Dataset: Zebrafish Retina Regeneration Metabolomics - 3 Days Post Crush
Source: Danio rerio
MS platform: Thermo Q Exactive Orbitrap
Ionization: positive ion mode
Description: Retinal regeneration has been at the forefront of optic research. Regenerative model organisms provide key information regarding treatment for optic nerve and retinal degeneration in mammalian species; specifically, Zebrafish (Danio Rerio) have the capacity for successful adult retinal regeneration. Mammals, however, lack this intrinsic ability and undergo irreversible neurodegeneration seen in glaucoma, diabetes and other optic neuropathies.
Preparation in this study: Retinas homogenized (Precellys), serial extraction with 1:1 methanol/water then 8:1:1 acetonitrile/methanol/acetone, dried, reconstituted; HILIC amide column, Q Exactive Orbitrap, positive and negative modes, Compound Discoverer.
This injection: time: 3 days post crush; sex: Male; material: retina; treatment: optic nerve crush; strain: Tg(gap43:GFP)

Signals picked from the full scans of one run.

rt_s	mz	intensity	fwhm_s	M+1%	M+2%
70	122.071	4.7e6	5	-	-
72	79.022	1.3e9	6	2	5
73	287.141	5.4e6	17	-	-
73	81.045	5.4e6	4	5	-
75	79.022	9.5e8	4	3	-
76	287.150	8.6e8	23	16	1
76	288.147	1.2e7	24	7	-
76	122.071	6.8e6	7	-	-
76	81.045	6.3e6	15	5	-
76	309.132	4.0e6	16	19	-
77	79.022	1.0e9	7	-	-
78	287.158	6.9e6	20	4	12
78	81.045	5.6e6	6	-	-
79	287.142	5.2e6	10	-	-
80	122.097	1.5e7	12	-	-
81	130.159	1.3e7	18	-	-
82	114.092	6.7e6	15	-	-
83	79.022	6.8e8	12	0	-
83	80.025	1.3e7	8	-	-
83	168.065	4.3e6	7	-	-
88	122.097	2.2e7	7	-	-
88	166.086	7.9e6	15	-	-
89	123.055	1.1e7	5	-	-
90	80.025	9.1e6	6	-	-
93	123.055	9.4e6	19	-	-
93	168.065	9.0e6	24	9	-
93	114.092	6.9e6	8	-	-
94	79.022	3.8e8	6	-	-
94	150.055	6.1e6	12	-	-
95	217.107	4.3e6	20	-	-
97	79.022	3.3e8	5	-	-
97	122.097	3.0e7	4	-	-
99	114.092	7.6e6	10	-	-
100	79.022	3.4e8	12	2	-
102	122.097	3.5e7	7	-	-
104	138.091	6.3e6	10	10	-
108	114.092	7.9e6	7	-	-
110	79.022	2.1e8	6	-	-
110	122.097	3.7e7	4	-	-
113	215.070	6.1e6	4	-	-
114	123.055	1.2e7	14	-	-
114	136.062	4.8e6	3	-	-
117	215.070	6.7e6	6	6	2
117	193.088	5.9e6	12	7	1
117	210.114	5.5e6	12	8	3
118	122.097	4.2e7	25	0	-
118	217.107	5.1e6	18	-	-
119	136.062	6.1e7	5	-	-
122	79.022	1.8e8	10	-	-
123	136.062	1.0e8	7	-	-
125	108.081	3.9e6	23	-	-
128	220.118	1.3e7	5	-	-
128	217.107	5.6e6	10	-	-
129	136.062	1.2e8	5	-	-
133	136.062	1.2e8	4	-	-
136	146.117	5.4e6	19	8	-
137	136.062	1.2e8	6	-	-
137	316.212	8.9e6	30	18	-
139	217.107	5.8e6	13	-	-
142	136.112	6.7e6	22	-	-
144	220.118	8.9e7	20	10	-
144	122.097	1.8e7	4	-	-
144	130.159	7.5e6	22	-	-
144	217.107	5.9e6	4	-	-
145	242.100	1.2e7	21	10	-
147	122.097	2.8e7	5	-	-
147	136.112	8.2e6	5	-	-
148	119.086	4.1e6	10	10	-
149	295.122	5.7e6	15	15	5
150	122.097	3.8e7	4	-	-
151	137.046	1.4e7	3	-	-
151	144.982	7.0e6	82	-	-
152	248.222	9.6e6	15	14	1
153	217.107	6.1e6	9	-	-
155	122.097	4.7e7	5	-	-
156	136.062	1.3e8	17	5	-
157	137.046	9.6e7	4	-	-
160	114.092	8.9e6	13	-	-
160	217.107	6.3e6	5	-	-
160	272.100	5.5e6	14	11	-
161	137.046	1.6e8	4	-	-
162	136.062	7.9e7	6	4	-
165	137.046	2.6e8	3	-	-
168	122.097	6.6e7	14	-	-
168	159.028	1.5e7	13	-	-
168	108.081	5.2e6	66	-	-
169	268.104	1.9e8	21	11	1
170	137.046	3.4e8	4	-	-
171	174.091	6.6e6	9	12	-
171	191.118	4.7e6	9	14	-
172	404.142	9.3e6	20	16	1
172	114.092	8.2e6	5	-	-
172	269.101	3.6e6	23	10	-
173	137.046	4.2e8	5	-	-
173	130.159	9.5e6	22	-	-
174	123.100	5.6e6	31	-	-
174	150.128	4.7e6	50	13	-
175	102.128	6.5e6	3	-	-
175	217.107	5.6e6	10	-	-
175	295.066	4.8e6	26	12	-
178	130.159	1.0e7	10	-	-
178	114.092	8.2e6	36	-	-
179	137.046	4.7e8	6	5	-
179	102.128	8.2e7	4	-	-
179	122.097	6.6e7	10	-	-
179	138.049	2.5e7	10	2	-
179	287.150	6.7e6	4	16	-
180	273.084	1.4e7	16	12	-
180	136.112	8.7e6	30	9	-
180	138.043	6.7e6	23	6	-
180	836.522	3.8e6	7	52	17
181	248.222	4.5e6	9	15	-
182	102.128	2.4e8	5	-	-
182	159.028	1.8e7	22	6	-
183	102.128	3.1e8	4	10	-
183	217.107	5.1e6	7	-	-
184	137.046	4.7e8	7	-	-
184	102.128	3.8e8	4	8	-
184	806.569	4.5e6	18	53	13
186	102.128	5.3e8	3	6	-
187	102.128	6.0e8	4	5	-
187	137.046	2.3e8	4	-	-
187	287.150	9.4e6	4	-	-
189	102.128	9.4e8	7	5	-
189	146.117	2.7e7	7	-	-
190	166.072	3.8e7	6	-	-
191	122.097	5.4e7	12	-	-
191	74.097	6.0e6	12	5	-
193	103.131	6.4e7	3	0	-
193	146.117	3.2e7	6	7	-
193	151.075	2.6e7	4	-	-
194	166.072	5.1e7	4	-	-
195	102.128	9.4e8	5	0	-
195	103.131	6.3e7	6	3	-
195	168.102	2.1e7	6	-	-
197	102.128	6.3e8	4	7	-
197	166.072	6.1e7	9	6	-
197	116.107	8.5e6	4	-	-
198	168.102	2.8e7	6	10	-
198	120.066	1.1e7	7	-	-
198	84.081	7.7e6	38	-	-
198	304.140	6.2e6	10	15	-
198	144.982	3.8e6	45	-	-
200	151.075	5.3e7	7	9	1
201	122.097	4.1e7	5	-	-
201	114.066	5.2e6	4	-	-
202	878.569	3.7e7	5	58	18
203	120.066	1.1e7	7	-	-
203	120.056	5.2e6	5	-	-
204	116.107	1.9e7	8	6	-
204	259.119	1.8e7	7	14	1
204	279.131	5.7e6	5	9	-
205	114.066	8.6e8	4	-	-
206	526.292	4.5e6	6	33	-
207	806.569	1.1e7	5	49	12
207	834.601	4.7e6	5	53	15
209	114.066	1.3e9	8	4	-
209	115.063	1.4e7	9	5	-
209	74.097	5.0e6	15	-	-
210	227.125	1.4e8	8	9	-
210	136.048	6.9e6	8	-	-
210	172.119	4.3e6	8	7	-
211	114.066	1.2e9	3	5	-
213	84.081	7.0e6	39	7	-
213	526.293	5.8e6	5	29	5
213	760.585	4.9e6	6	46	10
214	295.122	6.2e7	5	-	-
214	120.066	1.4e7	7	5	-
214	152.079	9.4e6	5	5	-
214	114.092	7.1e6	8	-	-
214	169.105	4.3e6	6	4	3
215	734.569	4.0e6	6	41	9
216	217.107	5.5e6	12	-	-
217	122.097	2.9e7	7	-	-
217	120.066	1.6e7	3	5	-
218	114.092	7.3e6	3	-	-
218	158.154	4.1e6	8	10	-
219	167.093	7.1e6	7	8	-
219	160.076	5.1e6	9	-	-
220	295.122	8.5e7	6	-	-
220	120.066	1.6e7	4	-	-
223	526.293	7.2e6	3	29	5
223	880.512	5.6e6	5	54	15
224	295.122	1.4e8	4	14	4
224	114.066	7.9e7	5	-	-
224	302.196	5.8e6	7	16	-
224	118.123	5.5e6	3	-	-
225	120.066	1.5e7	6	-	-
226	126.066	3.6e6	9	5	-
227	122.097	2.5e7	28	-	-
227	160.133	4.3e6	7	9	-
228	160.076	9.8e6	4	11	1
229	377.145	1.3e7	10	18	1
229	526.293	6.6e6	3	29	-
231	137.046	5.9e6	4	-	-
232	164.093	7.7e6	3	-	-
233	568.339	1.6e8	8	33	6
233	120.066	1.1e7	12	-	-
233	590.321	5.3e6	8	36	6
234	542.324	1.1e7	7	-	-
